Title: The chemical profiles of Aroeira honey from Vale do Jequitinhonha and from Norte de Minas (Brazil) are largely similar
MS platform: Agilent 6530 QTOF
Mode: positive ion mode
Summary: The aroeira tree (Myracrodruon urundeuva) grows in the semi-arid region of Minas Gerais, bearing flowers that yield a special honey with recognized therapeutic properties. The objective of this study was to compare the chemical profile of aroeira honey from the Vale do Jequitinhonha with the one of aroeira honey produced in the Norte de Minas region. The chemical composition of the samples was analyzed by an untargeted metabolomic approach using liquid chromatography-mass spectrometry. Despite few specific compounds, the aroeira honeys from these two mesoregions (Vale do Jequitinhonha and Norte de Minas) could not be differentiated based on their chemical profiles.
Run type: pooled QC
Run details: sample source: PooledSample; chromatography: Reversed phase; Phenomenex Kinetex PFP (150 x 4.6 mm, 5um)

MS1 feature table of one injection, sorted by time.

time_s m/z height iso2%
177 301.014 1.8e3 -
177 182.965 1.6e3 -
177 427.075 1.3e3 -
177 192.044 1.2e3 -
177 304.103 1.2e3 -
177 423.112 1.2e3 -
177 453.028 1.2e3 -
177 387.093 1.2e3 -
177 513.031 1.2e3 -
178 296.125 3.6e3 -
178 140.986 2.5e3 -
178 176.966 2.2e3 -
178 305.134 1.6e3 -
178 161.025 1.6e3 -
178 180.974 1.6e3 -
178 303.069 1.6e3 -
178 273.105 1.3e3 -
178 183.025 1.2e3 -
178 707.227 1.1e3 -
178 265.049 1.6e3 -
179 154.087 3.3e3 -
179 110.070 2.0e3 -
179 200.093 2.0e3 -
179 259.081 2.0e3 -
179 112.995 1.7e3 -
179 322.148 1.7e3 -
179 350.110 1.5e3 -
179 231.016 1.3e3 -
179 126.091 4.7e3 -
179 130.992 3.3e3 -
179 288.107 2.5e3 -
179 204.086 1.6e3 -
179 279.159 1.4e3 -
179 125.072 1.4e3 -
179 266.993 1.3e3 -
179 399.081 1.2e3 -
179 233.135 1.1e3 -
179 174.127 1.1e3 -
180 252.956 2.0e3 -
180 247.081 2.0e3 -
180 277.089 1.4e3 -
180 368.113 1.1e3 -
180 311.142 1.1e3 -
180 441.298 1.1e3 -
180 106.065 4.7e3 -
180 217.115 2.0e3 -
180 176.968 1.8e3 -
180 119.089 1.5e3 -
180 329.170 1.2e3 -
181 130.050 1.9e3 -
181 366.165 1.7e3 -
181 622.255 1.5e3 -
181 383.080 1.2e3 -
181 398.200 1.1e3 -
181 460.202 2.7e3 -
181 333.112 2.2e3 -
181 205.064 1.4e3 -
181 202.963 1.3e3 -
182 437.055 2.3e3 -
182 391.285 2.0e3 -
182 511.160 1.6e3 -
182 150.077 1.7e3 -
182 141.003 1.6e3 -
182 100.933 1.5e3 -
182 129.012 1.2e3 -
182 202.107 1.2e3 -
182 272.118 1.2e3 -
182 311.137 1.1e3 -
182 102.128 1.1e3 -
183 172.097 4.3e3 -
183 393.100 2.4e3 -
183 207.028 1.7e3 -
183 382.146 1.8e3 -
183 481.081 1.6e3 -
183 274.135 1.5e3 -
183 525.142 1.2e3 -
183 224.985 1.2e3 -
183 318.090 1.1e3 -
184 146.087 4.0e3 -
184 144.065 3.4e3 -
184 302.086 2.1e3 -
184 126.970 1.5e3 -
184 394.170 1.4e3 -
184 290.096 1.3e3 -
184 128.955 1.2e3 -
184 318.155 1.1e3 -
184 128.951 1.1e3 -
184 127.072 1.0e3 -
185 261.096 4.1e3 -
185 370.112 1.4e3 -
185 312.230 1.3e3 -
185 136.992 1.1e3 -
185 377.106 2.9e3 -
185 113.963 1.7e3 -
185 241.028 1.4e3 -
185 233.137 1.1e3 -
185 333.117 1.1e3 -
186 331.101 2.0e3 -
186 244.942 1.8e3 -
186 144.981 1.6e3 -
